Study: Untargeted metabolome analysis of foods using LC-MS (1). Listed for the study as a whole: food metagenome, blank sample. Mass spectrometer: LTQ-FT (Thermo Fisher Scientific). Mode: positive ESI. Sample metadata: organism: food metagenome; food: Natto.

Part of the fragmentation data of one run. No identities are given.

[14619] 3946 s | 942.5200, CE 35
strong (over 50%)	668.460
medium (10 to 50%)	338.824

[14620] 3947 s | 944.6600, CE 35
strong (over 50%)	599.307 / 797.191
medium (10 to 50%)	423.317 / 441.263 / 600.322 / 605.101 / 617.191 / 618.266 / 634.979 / 798.330

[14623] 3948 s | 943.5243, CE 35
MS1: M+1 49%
strong (over 50%)	798.084
medium (10 to 50%)	340.222 / 601.218 / 607.309 / 618.166 / 700.225 / 735.769 / 763.281 / 799.399 / 828.424

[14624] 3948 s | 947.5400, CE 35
strong (over 50%)	441.321 / 575.074 / 601.445 / 602.436 / 800.128
medium (10 to 50%)	344.292 / 579.240 / 801.248

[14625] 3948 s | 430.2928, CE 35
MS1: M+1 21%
strong (over 50%)	313.334 / 412.297
medium (10 to 50%)	287.217 / 384.233

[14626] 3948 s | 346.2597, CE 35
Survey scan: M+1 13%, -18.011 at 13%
strong (over 50%)	318.136 / 328.224
medium (10 to 50%)	273.003 / 286.406

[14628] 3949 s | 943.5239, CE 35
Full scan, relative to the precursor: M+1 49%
strong (over 50%)	617.197 / 797.378
medium (10 to 50%)	423.416 / 441.277 / 599.374 / 607.881 / 781.375 / 795.436
weak (up to 10%)	598.764 / 925.431

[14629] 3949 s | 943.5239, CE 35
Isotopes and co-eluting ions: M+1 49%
strong (over 50%)	799.450
medium (10 to 50%)	385.257 / 423.304 / 507.608 / 600.211 / 612.027

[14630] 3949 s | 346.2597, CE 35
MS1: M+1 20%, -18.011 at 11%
strong (over 50%)	328.313

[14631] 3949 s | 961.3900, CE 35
strong (over 50%)	366.381 / 495.481 / 617.394 / 624.532 / 752.750 / 799.770 / 844.239 / 846.585 / 847.854 / 901.692

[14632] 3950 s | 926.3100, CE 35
strong (over 50%)	665.333
medium (10 to 50%)	431.118 / 501.682 / 581.426 / 645.624
weak (up to 10%)	396.269 / 432.290

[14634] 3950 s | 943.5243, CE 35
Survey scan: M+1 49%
strong (over 50%)	441.725 / 599.319 / 671.405 / 797.420
medium (10 to 50%)	781.098 / 786.118

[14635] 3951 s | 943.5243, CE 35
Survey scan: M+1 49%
strong (over 50%)	639.374 / 682.270 / 759.330 / 791.663 / 799.442 / 828.719
medium (10 to 50%)	366.416 / 506.509 / 569.531 / 894.457

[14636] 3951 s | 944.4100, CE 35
strong (over 50%)	599.308 / 797.183
medium (10 to 50%)	423.401 / 441.362 / 581.346 / 605.031 / 617.242
weak (up to 10%)	616.621 / 635.128 / 781.070

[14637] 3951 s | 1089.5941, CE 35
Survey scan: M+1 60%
strong (over 50%)	834.990 / 881.922 / 945.584
medium (10 to 50%)	808.677 / 810.350

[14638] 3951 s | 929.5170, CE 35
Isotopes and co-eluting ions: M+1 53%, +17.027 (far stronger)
strong (over 50%)	566.559 / 581.502 / 599.184 / 667.833 / 791.025 / 842.053 / 847.614 / 851.105
medium (10 to 50%)	441.485 / 655.307

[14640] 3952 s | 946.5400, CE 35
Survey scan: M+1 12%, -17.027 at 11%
strong (over 50%)	424.212 / 456.854 / 578.331 / 684.613 / 724.136 / 929.424

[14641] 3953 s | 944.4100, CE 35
strong (over 50%)	599.318 / 797.276
medium (10 to 50%)	423.336 / 441.321 / 581.306 / 600.406 / 605.127 / 617.102 / 798.378
weak (up to 10%)	618.196

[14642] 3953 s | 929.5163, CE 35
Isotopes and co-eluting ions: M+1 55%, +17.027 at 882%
strong (over 50%)	599.129 / 638.433
medium (10 to 50%)	577.576 / 635.263 / 837.316 / 840.974 / 850.608 / 892.990

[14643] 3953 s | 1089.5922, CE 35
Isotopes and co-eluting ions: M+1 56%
strong (over 50%)	742.952 / 844.636 / 850.708
medium (10 to 50%)	1029.965 / 1044.603

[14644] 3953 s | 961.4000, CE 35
strong (over 50%)	543.237 / 624.991 / 681.298 / 689.425 / 691.149 / 787.284 / 804.514 / 882.993 / 906.185 / 942.556

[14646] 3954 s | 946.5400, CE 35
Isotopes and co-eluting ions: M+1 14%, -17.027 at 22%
strong (over 50%)	583.487

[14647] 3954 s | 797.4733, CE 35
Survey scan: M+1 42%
strong (over 50%)	441.393 / 599.302
medium (10 to 50%)	423.478 / 581.427 / 616.916
weak (up to 10%)	405.326 / 505.260

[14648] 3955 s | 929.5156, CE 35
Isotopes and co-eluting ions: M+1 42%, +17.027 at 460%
strong (over 50%)	441.290 / 599.315
medium (10 to 50%)	423.458 / 557.439 / 581.203 / 652.519 / 653.406 / 657.320 / 797.753 / 911.597

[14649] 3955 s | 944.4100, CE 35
strong (over 50%)	599.351 / 797.194
medium (10 to 50%)	423.391 / 441.266 / 442.310 / 581.454 / 600.397 / 617.075 / 618.224 / 798.228

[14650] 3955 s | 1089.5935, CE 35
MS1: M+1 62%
strong (over 50%)	397.180 / 809.875 / 828.770 / 829.771 / 964.567 / 966.624 / 974.066 / 1056.449
medium (10 to 50%)	573.265 / 940.433

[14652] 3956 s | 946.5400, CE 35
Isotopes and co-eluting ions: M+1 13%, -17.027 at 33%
strong (over 50%)	511.813

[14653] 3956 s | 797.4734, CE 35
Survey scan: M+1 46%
strong (over 50%)	441.378 / 599.410
medium (10 to 50%)	423.378 / 581.427 / 617.060
weak (up to 10%)	405.338

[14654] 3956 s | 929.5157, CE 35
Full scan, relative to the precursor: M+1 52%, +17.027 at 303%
strong (over 50%)	864.138 / 912.451
medium (10 to 50%)	396.228 / 554.300 / 600.050 / 622.433 / 695.737 / 798.178
weak (up to 10%)	703.835 / 781.460

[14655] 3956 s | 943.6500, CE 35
strong (over 50%)	599.308 / 617.171 / 797.225
medium (10 to 50%)	440.966 / 441.723 / 581.345 / 605.187 / 781.297
weak (up to 10%)	635.478 / 924.968

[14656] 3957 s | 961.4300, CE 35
strong (over 50%)	497.178 / 717.372 / 814.660 / 882.694 / 935.503 / 938.963 / 943.510
medium (10 to 50%)	695.023 / 911.744 / 948.898

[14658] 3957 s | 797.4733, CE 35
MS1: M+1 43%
strong (over 50%)	423.378 / 441.318 / 599.315
medium (10 to 50%)	405.373 / 581.248 / 617.365
weak (up to 10%)	338.703

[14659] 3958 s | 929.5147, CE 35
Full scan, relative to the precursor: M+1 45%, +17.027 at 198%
strong (over 50%)	442.231 / 600.174 / 798.543 / 841.125 / 912.311 / 917.908
medium (10 to 50%)	582.481 / 736.977 / 871.703 / 902.907

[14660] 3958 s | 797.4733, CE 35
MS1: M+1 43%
strong (over 50%)	600.268
medium (10 to 50%)	423.349 / 424.409 / 441.468 / 442.459 / 582.576 / 599.366 / 618.290
weak (up to 10%)	581.346 / 725.039

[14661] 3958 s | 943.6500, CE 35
strong (over 50%)	599.417 / 797.097
medium (10 to 50%)	423.356 / 441.323 / 617.066 / 634.974 / 781.567
weak (up to 10%)	581.086 / 605.203 / 910.938

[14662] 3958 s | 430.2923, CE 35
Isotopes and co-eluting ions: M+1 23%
strong (over 50%)	313.257 / 412.289 / 413.313
medium (10 to 50%)	287.267 / 288.301 / 314.313 / 384.190 / 385.230

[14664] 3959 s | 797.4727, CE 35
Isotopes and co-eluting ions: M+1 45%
strong (over 50%)	423.331 / 424.451 / 441.313 / 442.196 / 599.366 / 600.262
medium (10 to 50%)	582.407 / 616.981 / 618.024 / 642.488

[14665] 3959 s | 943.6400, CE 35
strong (over 50%)	599.482 / 617.051 / 797.241
medium (10 to 50%)	421.361 / 423.476 / 441.246 / 605.195
weak (up to 10%)	581.646 / 781.160 / 925.307

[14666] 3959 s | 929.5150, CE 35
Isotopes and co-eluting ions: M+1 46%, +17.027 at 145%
strong (over 50%)	601.284 / 687.323
medium (10 to 50%)	352.095 / 443.204 / 581.308 / 636.423 / 799.099 / 803.156 / 807.013 / 886.102

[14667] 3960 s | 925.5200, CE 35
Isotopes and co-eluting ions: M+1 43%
strong (over 50%)	676.727 / 681.213 / 820.403 / 829.125
medium (10 to 50%)	474.977 / 581.721 / 598.947 / 767.047 / 843.954 / 851.882

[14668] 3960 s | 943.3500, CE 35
strong (over 50%)	726.437 / 778.580 / 804.735 / 896.562 / 926.328
medium (10 to 50%)	396.474 / 620.376 / 630.120 / 707.741 / 925.070

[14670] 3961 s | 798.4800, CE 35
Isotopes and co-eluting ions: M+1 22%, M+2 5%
strong (over 50%)	424.426 / 441.300 / 442.357 / 600.394
medium (10 to 50%)	423.497 / 582.637 / 599.257 / 617.992 / 660.799 / 732.279

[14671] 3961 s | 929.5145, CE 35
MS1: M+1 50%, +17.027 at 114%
strong (over 50%)	381.287 / 870.657 / 914.473
medium (10 to 50%)	655.275

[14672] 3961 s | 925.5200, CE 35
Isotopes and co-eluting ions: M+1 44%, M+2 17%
strong (over 50%)	450.001 / 581.251 / 617.553 / 771.404 / 793.275 / 851.777 / 862.646 / 868.707 / 908.486
medium (10 to 50%)	403.225

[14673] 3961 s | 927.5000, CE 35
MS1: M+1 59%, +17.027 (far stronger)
strong (over 50%)	864.959 / 908.886
medium (10 to 50%)	277.236 / 399.934 / 797.972 / 821.246 / 881.183

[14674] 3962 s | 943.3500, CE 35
strong (over 50%)	891.561
medium (10 to 50%)	495.307 / 722.332 / 899.627 / 906.449 / 925.670 / 929.614

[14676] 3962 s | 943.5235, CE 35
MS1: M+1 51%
strong (over 50%)	599.291 / 797.210
medium (10 to 50%)	423.338 / 441.259 / 581.353 / 600.410 / 605.135 / 617.042 / 635.146 / 798.278

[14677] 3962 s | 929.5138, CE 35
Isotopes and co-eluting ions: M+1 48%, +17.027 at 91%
strong (over 50%)	502.184 / 778.748 / 862.014 / 913.852
medium (10 to 50%)	272.110 / 564.959 / 662.400 / 798.059 / 835.523 / 881.033

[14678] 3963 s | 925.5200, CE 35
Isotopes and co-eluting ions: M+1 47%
strong (over 50%)	613.330 / 727.132 / 897.967
medium (10 to 50%)	350.226 / 535.342 / 581.283 / 641.332 / 677.690 / 695.615

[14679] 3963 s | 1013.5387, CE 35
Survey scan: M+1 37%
strong (over 50%)	503.500 / 592.603 / 865.336 / 870.508 / 983.035
medium (10 to 50%)	512.665 / 605.448 / 657.975 / 689.194 / 856.293

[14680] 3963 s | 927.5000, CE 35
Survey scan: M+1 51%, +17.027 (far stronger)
strong (over 50%)	872.275
medium (10 to 50%)	741.953 / 789.522 / 845.966 / 873.441 / 901.056
weak (up to 10%)	359.213

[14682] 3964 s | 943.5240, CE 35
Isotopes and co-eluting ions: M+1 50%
strong (over 50%)	599.334 / 797.249
medium (10 to 50%)	423.426 / 441.324 / 600.300 / 605.191 / 617.169 / 618.216 / 634.903 / 798.322

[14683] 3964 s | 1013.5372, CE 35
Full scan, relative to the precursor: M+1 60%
strong (over 50%)	961.864 / 995.616
medium (10 to 50%)	594.446 / 623.243 / 738.189 / 817.785 / 838.052 / 859.791 / 940.510 / 970.520

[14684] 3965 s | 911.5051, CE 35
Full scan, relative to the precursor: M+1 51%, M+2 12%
strong (over 50%)	423.155 / 501.404 / 676.414 / 780.254
medium (10 to 50%)	560.649 / 893.407

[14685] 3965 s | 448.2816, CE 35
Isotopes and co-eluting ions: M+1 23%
strong (over 50%)	303.170 / 331.124
medium (10 to 50%)	156.037 / 283.145 / 313.251 / 317.074 / 430.219
weak (up to 10%)	255.321 / 289.245 / 299.197

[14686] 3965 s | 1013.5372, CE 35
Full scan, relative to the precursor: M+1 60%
strong (over 50%)	415.308 / 703.605 / 883.868 / 888.566 / 925.619 / 970.128 / 973.577 / 996.094
medium (10 to 50%)	967.051 / 989.706

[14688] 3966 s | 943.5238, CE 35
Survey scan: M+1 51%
strong (over 50%)	599.306 / 797.250 / 798.239
medium (10 to 50%)	423.320 / 424.445 / 441.307 / 442.372 / 600.402 / 617.072 / 618.122

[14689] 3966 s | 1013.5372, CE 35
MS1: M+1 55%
strong (over 50%)	420.950 / 512.314 / 696.112 / 756.173 / 837.617 / 916.076
medium (10 to 50%)	582.813 / 868.851 / 995.509

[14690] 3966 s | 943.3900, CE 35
strong (over 50%)	819.920 / 828.567 / 861.413
medium (10 to 50%)	643.754 / 667.539 / 714.413 / 796.851 / 824.388 / 857.092 / 924.602

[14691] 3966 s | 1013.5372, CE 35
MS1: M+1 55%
strong (over 50%)	396.493 / 427.336 / 919.054
